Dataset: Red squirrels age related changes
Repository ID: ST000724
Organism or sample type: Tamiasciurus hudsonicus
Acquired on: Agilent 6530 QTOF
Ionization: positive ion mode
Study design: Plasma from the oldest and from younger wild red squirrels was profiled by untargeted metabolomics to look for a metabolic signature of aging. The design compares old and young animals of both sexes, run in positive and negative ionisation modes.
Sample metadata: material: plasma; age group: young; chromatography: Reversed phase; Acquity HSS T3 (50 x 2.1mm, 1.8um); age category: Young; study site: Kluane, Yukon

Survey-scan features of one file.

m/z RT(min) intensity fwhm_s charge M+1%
238.142 12.45 8.1e3 5 1 17
184.990 12.45 4.1e3 45 - -
198.149 12.46 5.6e3 4 - -
216.160 12.46 4.4e3 6 - -
142.159 12.46 3.3e3 5 - -
188.165 12.46 1.7e4 5 1 12
195.100 12.46 1.6e4 6 1 11
155.107 12.46 9.9e3 5 1 11
158.999 12.53 6.5e3 204 - -
143.959 12.55 4.5e3 2 - -
391.137 12.61 3.0e3 7 - -
451.159 12.62 3.7e3 5 1 31
235.134 12.62 2.8e3 6 - -
401.091 12.63 6.5e3 6 1 23
329.161 12.63 4.4e3 6 - -
107.085 12.63 3.0e3 6 - -
364.197 12.64 9.2e3 6 1 25
153.127 12.64 9.0e3 5 - -
347.172 12.64 6.2e3 6 1 25
311.151 12.64 6.0e3 6 1 22
381.727 12.64 5.5e3 4 2 37
431.124 12.64 4.3e3 6 1 24
373.213 12.64 4.2e3 5 2 50
93.070 12.64 3.5e3 7 - -
385.128 12.64 2.9e3 3 - -
384.206 12.65 6.9e3 4 2 41
299.200 12.65 3.7e3 5 1 28
362.224 12.65 3.6e3 4 2 39
435.249 12.65 3.3e3 5 1 37
196.098 12.66 3.2e3 6 - -
225.113 12.68 3.7e3 10 - -
565.265 12.69 2.9e3 7 1 33
265.061 12.70 1.7e4 5 1 15
243.079 12.70 1.5e4 5 1 12
254.173 12.74 2.9e3 7 - -
200.164 12.76 3.0e3 7 - -
423.737 12.78 8.7e3 5 2 43
426.216 12.79 1.2e4 5 2 45
404.232 12.79 4.9e3 4 2 36
415.221 12.79 4.5e3 5 2 42
531.222 12.79 4.0e3 5 1 32
491.228 12.80 5.8e3 6 1 34
315.196 12.80 5.4e3 5 1 24
415.226 12.81 3.6e3 6 2 53
564.312 12.86 3.3e3 5 1 41
175.112 12.86 5.0e3 5 1 17
143.963 12.86 4.9e3 6 - -
477.250 12.88 7.3e3 5 1 33
535.252 12.88 3.6e3 5 1 34
107.029 12.88 3.2e3 319 - -
369.154 12.96 5.2e3 6 - -
347.184 13.00 4.3e3 6 1 21
406.219 13.01 6.0e3 4 2 46
403.740 13.01 5.3e3 4 2 43
139.111 13.01 4.7e3 6 1 12
197.115 13.01 3.8e3 5 - -
157.122 13.01 4.6e3 6 - -
384.236 13.01 3.8e3 4 2 48
395.224 13.01 3.7e3 5 2 52
395.227 13.02 3.8e3 5 2 50
253.177 13.11 4.8e3 9 1 18
535.251 13.13 6.5e3 6 1 33
477.248 13.13 4.2e3 5 1 31
448.229 13.14 1.2e4 4 2 48
445.750 13.14 9.6e3 4 2 45
437.237 13.14 4.1e3 5 2 40
426.246 13.14 4.1e3 5 2 60
459.240 13.14 3.0e3 6 1 35
297.183 13.15 4.2e3 5 - -
207.136 13.17 5.8e3 5 1 18
185.118 13.18 8.9e3 6 1 17
193.159 13.18 8.8e3 6 1 20
469.206 13.18 3.3e3 6 - -
175.148 13.19 5.3e3 5 1 18
561.232 13.22 3.8e3 5 1 38
539.249 13.22 3.6e3 6 1 29
545.288 13.27 3.2e3 12 2 63
291.159 13.27 3.0e3 5 - -
202.144 13.28 7.8e3 5 - -
120.550 13.28 3.1e3 4 - -
273.654 13.28 3.1e3 5 2 41
224.127 13.29 8.5e3 5 - -
245.073 13.29 6.6e3 7 - -
141.063 13.30 4.2e3 6 - -
166.087 13.32 5.2e3 5 - -
428.231 13.35 5.2e3 4 2 42
425.753 13.35 4.8e3 4 2 42
184.990 13.35 4.6e3 72 - -
406.249 13.35 3.4e3 4 2 42
417.239 13.36 3.0e3 4 2 41
288.127 13.37 4.6e3 6 - -
399.163 13.39 2.9e3 5 1 25
221.117 13.42 3.2e3 8 - -
470.241 13.46 1.1e4 4 2 44
467.764 13.46 8.2e3 4 2 49
448.258 13.47 3.9e3 4 2 47
459.249 13.47 3.2e3 5 2 48
287.177 13.49 3.0e3 5 1 31
97.969 13.51 5.9e3 204 - -
605.666 13.51 4.0e3 6 3 84
567.803 13.51 3.3e3 10 - -
564.820 13.52 3.1e3 12 2 55
567.301 13.53 5.4e3 9 - -
389.231 13.57 6.9e3 5 1 26
331.220 13.58 3.0e3 4 - -
383.184 13.60 6.7e3 7 1 27
308.223 13.61 4.2e3 7 - -
374.200 13.62 3.6e3 5 1 40
450.244 13.67 4.9e3 4 2 40
447.765 13.67 3.8e3 4 2 51
537.269 13.68 3.3e3 6 1 32
236.072 13.70 9.2e3 5 - -
214.089 13.70 7.0e3 5 - -
223.131 13.70 3.3e3 8 - -
383.175 13.71 4.5e3 5 - -
230.050 13.72 1.4e4 6 - -
253.067 13.72 4.3e3 7 - -
133.065 13.73 1.8e4 6 - -
246.022 13.73 1.5e4 6 1 15
277.041 13.73 1.1e4 6 1 22
97.988 13.73 7.7e3 3 - -
339.093 13.73 7.7e3 4 1 22
380.119 13.73 7.3e3 4 - -
136.043 13.73 6.2e3 7 - -
235.029 13.73 6.1e3 6 - -
190.562 13.73 6.1e3 5 2 27
287.049 13.73 6.0e3 7 - -
139.019 13.73 5.0e3 6 - -
276.056 13.73 4.5e3 6 - -
357.131 13.73 3.8e3 5 - -
396.090 13.73 3.6e3 5 - -
289.053 13.73 3.5e3 7 1 26
151.076 13.74 1.2e4 5 1 12
189.023 13.74 4.4e3 6 - -
281.138 13.74 4.4e3 4 - -
127.112 13.74 3.9e3 5 - -
187.133 13.75 1.5e4 5 1 13
169.123 13.76 4.7e3 6 1 12
470.272 13.76 3.0e3 5 2 71
492.255 13.77 7.2e3 4 2 50
489.777 13.77 5.9e3 4 2 56
492.754 13.77 3.4e3 6 2 57
589.315 13.77 8.0e3 15 2 60
211.131 13.77 4.0e3 6 - -
180.102 13.77 2.8e3 5 - -
586.832 13.78 4.9e3 11 2 60
410.254 13.79 3.0e3 5 - -
567.322 13.80 2.9e3 14 1 28
411.202 13.82 5.5e3 8 1 23
143.960 13.82 5.3e3 81 - -
233.153 13.82 4.2e3 5 - -
291.157 13.83 5.5e3 6 - -
403.232 13.84 2.8e3 11 - -
235.169 13.85 5.6e3 5 1 19
293.173 13.87 7.2e3 5 1 21
409.185 13.92 4.7e3 6 1 23
203.128 13.92 1.1e4 6 1 14
415.214 13.96 3.1e3 12 3 56
472.257 13.97 3.5e3 4 2 51
469.779 13.97 3.1e3 4 2 56
533.237 13.98 3.6e3 6 1 38
589.837 13.98 3.2e3 13 1 14
377.226 14.00 3.1e3 7 - -
377.230 14.01 3.5e3 5 - -
223.131 14.01 3.1e3 11 - -
611.328 14.02 1.1e4 14 2 60
608.845 14.02 7.2e3 14 2 68
287.069 14.02 3.7e3 6 - -
265.088 14.02 3.7e3 4 - -
511.791 14.03 4.6e3 4 2 61
725.427 14.04 4.1e3 3 1 52
504.169 14.04 4.0e3 5 1 38
447.172 14.04 3.9e3 5 1 39
488.198 14.04 3.4e3 5 - -
221.599 14.04 3.3e3 5 - -
514.268 14.05 5.9e3 4 2 61
249.111 14.07 8.1e3 5 1 20
209.120 14.07 3.0e3 7 - -
253.144 14.08 4.9e3 6 - -
302.233 14.11 3.5e3 4 - -
188.202 14.12 5.2e3 5 1 16
283.206 14.13 2.9e3 3 1 27
533.236 14.15 3.1e3 6 - -
439.174 14.16 1.2e4 5 1 31
611.347 14.16 6.8e3 15 - -
399.182 14.16 6.1e3 5 1 30
184.990 14.16 5.5e3 63 - -
417.192 14.17 4.6e3 6 1 28
611.851 14.20 4.3e3 13 - -
630.858 14.21 8.4e3 14 2 68
634.342 14.21 4.1e3 12 1 15
429.888 14.22 5.3e3 12 3 69
428.233 14.22 3.8e3 10 3 42
633.343 14.24 1.3e4 15 2 68
149.132 14.30 3.0e3 11 1 18
383.170 14.31 9.9e3 7 1 20
533.802 14.31 3.3e3 4 2 56
536.280 14.32 4.0e3 4 2 55
187.133 14.32 5.3e3 7 1 13
209.116 14.33 7.2e3 7 - -
237.111 14.33 4.7e3 6 - -
241.142 14.34 1.5e4 7 1 13
223.131 14.34 5.6e3 9 - -
155.107 14.34 5.2e3 8 - -
252.158 14.35 9.0e3 5 1 21
230.175 14.36 6.5e3 5 - -
212.165 14.36 6.0e3 5 - -
231.143 14.37 1.5e4 4 1 14
345.206 14.37 5.3e3 5 - -
367.150 14.37 3.6e3 3 - -
328.249 14.39 4.0e3 5 - -
633.863 14.40 5.5e3 10 - -
655.860 14.42 1.0e4 16 2 42
444.898 14.42 4.9e3 15 - -
459.577 14.42 2.8e3 6 - -
442.908 14.43 6.3e3 12 3 60
644.360 14.43 2.9e3 11 1 43
655.361 14.45 1.6e4 20 1 28
652.872 14.45 1.0e4 12 2 62
442.557 14.45 3.4e3 8 - -
444.564 14.46 7.8e3 15 - -
163.112 14.47 1.0e4 6 1 16
445.229 14.47 3.0e3 12 - -
462.266 14.47 5.7e3 7 1 36
305.247 14.50 7.0e3 5 1 22
539.284 14.50 4.3e3 5 1 37
261.112 14.52 7.1e3 7 1 21
656.377 14.57 3.3e3 13 - -
633.865 14.58 2.9e3 4 - -
379.213 14.60 4.7e3 6 1 34
349.200 14.62 3.2e3 7 - -
459.239 14.62 1.2e4 14 3 61
457.584 14.62 9.5e3 14 3 60
666.372 14.62 3.3e3 10 2 69
674.884 14.65 1.2e4 14 2 65
268.188 14.65 6.8e3 6 1 22
457.234 14.65 4.1e3 11 - -
459.908 14.65 3.9e3 10 - -
699.878 14.65 3.9e3 6 1 24
677.374 14.66 1.6e4 21 2 66
253.143 14.66 7.7e3 7 - -
214.180 14.66 7.2e3 6 - -
236.162 14.66 4.6e3 6 - -
149.004 14.67 2.9e3 19 - -
475.199 14.69 4.9e3 5 1 27
241.146 14.69 3.1e3 6 - -
435.204 14.69 3.1e3 5 1 37
263.128 14.71 4.8e3 4 1 16
261.112 14.72 1.2e4 6 1 16
221.142 14.72 2.8e3 4 - -
239.130 14.72 3.9e3 5 - -
199.176 14.73 3.2e3 5 - -
191.164 14.81 6.4e3 7 - -
59.050 14.81 4.5e3 7 - -
115.112 14.81 3.4e3 7 - -
466.594 14.81 2.9e3 10 - -
699.388 14.82 1.5e4 19 2 71
245.079 14.82 1.5e4 5 1 18
696.898 14.82 1.1e4 14 2 71
149.022 14.82 1.0e4 5 - -
474.249 14.82 9.6e3 15 3 48
223.101 14.82 6.0e3 5 - -
470.943 14.82 3.0e3 11 - -
472.260 14.82 1.3e4 11 3 66
688.385 14.82 3.8e3 12 1 35
489.257 14.83 3.1e3 9 - -
373.200 14.83 3.0e3 6 - -
216.196 14.84 8.5e3 5 1 16
412.270 14.84 6.0e3 5 1 26
471.910 14.84 4.6e3 12 - -
214.124 14.85 1.6e4 4 1 17
238.178 14.85 8.9e3 5 - -
301.217 14.85 7.6e3 5 1 22
319.226 14.85 5.0e3 5 1 22
493.240 14.85 3.0e3 20 1 39
473.915 14.86 1.3e4 15 - -
535.251 14.86 5.8e3 6 1 31
470.608 14.86 3.7e3 14 - -
107.029 14.87 3.7e3 129 - -
501.941 14.91 3.1e3 4 - -
488.925 14.98 1.2e4 15 - -
466.606 14.99 3.5e3 12 3 74
710.399 15.00 3.3e3 14 2 78
149.004 15.00 3.3e3 9 - -
486.936 15.01 1.7e4 14 3 66
489.259 15.01 6.0e3 14 - -
485.283 15.01 4.9e3 13 - -
488.591 15.02 1.6e4 15 1 14
721.401 15.02 1.5e4 18 2 78
486.586 15.02 5.0e3 13 - -
509.249 15.02 4.1e3 13 3 54
718.910 15.02 1.0e4 14 2 72
209.117 15.02 4.4e3 6 - -
411.200 15.02 3.3e3 5 1 27
209.119 15.03 4.1e3 6 - -
485.619 15.03 3.7e3 12 3 52
195.172 15.03 2.9e3 4 - -
301.217 15.04 8.2e3 5 1 25
221.116 15.04 4.6e3 6 - -
324.226 15.04 3.9e3 6 - -
361.234 15.04 3.0e3 5 1 29
535.253 15.05 5.8e3 6 1 33
199.133 15.09 1.2e4 5 1 13
316.249 15.12 8.9e3 5 - -
175.147 15.13 4.6e3 5 - -
193.158 15.14 6.0e3 5 - -
481.273 15.14 4.0e3 14 - -
245.079 15.17 1.5e4 5 1 12
177.055 15.17 6.8e3 5 1 17
732.410 15.17 3.4e3 14 2 80
363.217 15.17 3.3e3 5 1 30
522.587 15.17 3.0e3 12 3 67
545.306 15.18 6.6e3 5 1 32
741.423 15.18 6.3e3 14 2 56
499.959 15.18 5.6e3 14 3 77
481.281 15.18 5.2e3 11 3 65
375.215 15.18 5.0e3 5 - -
277.179 15.18 3.4e3 6 1 19
501.610 15.19 1.8e4 14 3 70
743.412 15.19 1.3e4 17 2 75
503.934 15.19 6.7e3 15 3 48
501.260 15.19 5.3e3 15 - -
523.923 15.19 3.3e3 8 3 86
317.211 15.19 2.9e3 5 - -
183.138 15.20 3.8e3 6 - -
496.280 15.20 3.7e3 10 3 54
740.923 15.21 8.2e3 14 - -
347.187 15.21 5.5e3 5 1 21
230.096 15.21 4.2e3 5 - -
475.234 15.21 3.6e3 8 1 27
155.570 15.22 5.0e3 6 - -
548.313 15.22 4.6e3 5 - -
301.216 15.22 4.3e3 6 - -
213.149 15.22 1.6e4 6 1 14
231.158 15.22 3.1e3 6 - -
361.202 15.23 4.9e3 8 1 30
293.173 15.31 7.0e3 7 1 21
315.154 15.32 4.0e3 5 - -
97.969 15.32 6.5e3 284 - -
369.158 15.33 4.5e3 5 1 23
765.426 15.34 1.0e4 16 2 74
762.936 15.34 7.5e3 13 2 76
514.634 15.34 6.3e3 13 3 76
515.936 15.34 5.9e3 12 - -
495.953 15.34 5.5e3 22 1 16
517.942 15.35 1.8e4 15 3 78
344.244 15.35 5.7e3 7 - -
538.597 15.35 3.7e3 5 3 66
533.608 15.36 3.3e3 5 3 51
518.610 15.37 8.0e3 14 - -
439.175 15.37 6.9e3 5 1 31
496.289 15.37 4.7e3 18 - -
787.430 15.37 4.1e3 7 1 41
518.943 15.37 3.1e3 15 - -
353.163 15.37 2.9e3 8 - -
537.262 15.37 2.8e3 16 - -
172.977 15.38 1.3e4 589 - -
538.605 15.39 3.6e3 7 1 19
182.985 15.43 1.0e4 501 - -
180.136 15.44 1.0e4 6 1 14
255.158 15.45 5.3e3 6 1 15
766.438 15.47 3.3e3 6 2 54
328.250 15.48 8.6e3 6 - -
530.962 15.49 1.8e4 14 3 73
532.618 15.49 1.8e4 15 3 78
510.967 15.49 5.6e3 12 3 54
788.439 15.49 3.0e3 10 - -
787.437 15.50 7.4e3 13 2 82
529.308 15.51 5.7e3 13 3 88
784.950 15.51 5.4e3 13 2 76
477.216 15.51 5.1e3 5 1 27
316.248 15.51 4.1e3 7 - -
279.196 15.51 3.6e3 5 1 19
523.630 15.51 3.1e3 6 3 56
455.227 15.51 3.0e3 6 1 31
531.960 15.51 2.8e3 6 - -
510.630 15.52 6.3e3 20 1 17
530.611 15.52 5.4e3 12 - -
553.276 15.53 4.2e3 13 3 58
207.136 15.55 6.6e3 5 1 16
167.142 15.56 3.0e3 7 - -
295.155 15.57 6.1e3 5 1 17
233.152 15.58 9.2e3 6 1 15
193.159 15.58 3.8e3 6 - -
387.215 15.59 5.4e3 5 1 25
184.989 15.60 5.8e3 42 - -
391.210 15.60 3.0e3 12 1 26
369.205 15.62 1.3e4 5 1 25
223.164 15.63 2.8e3 8 - -
548.289 15.63 3.4e3 24 - -
525.305 15.64 6.8e3 21 3 79
547.292 15.65 1.6e4 14 3 81
787.446 15.65 6.0e3 8 1 43
543.984 15.65 5.9e3 12 - -
806.962 15.65 4.1e3 14 2 75
225.148 15.65 3.7e3 6 - -
545.637 15.66 1.7e4 12 3 71
545.286 15.66 4.8e3 12 - -
809.450 15.67 5.7e3 22 2 78
142.966 15.67 5.6e3 444 - -
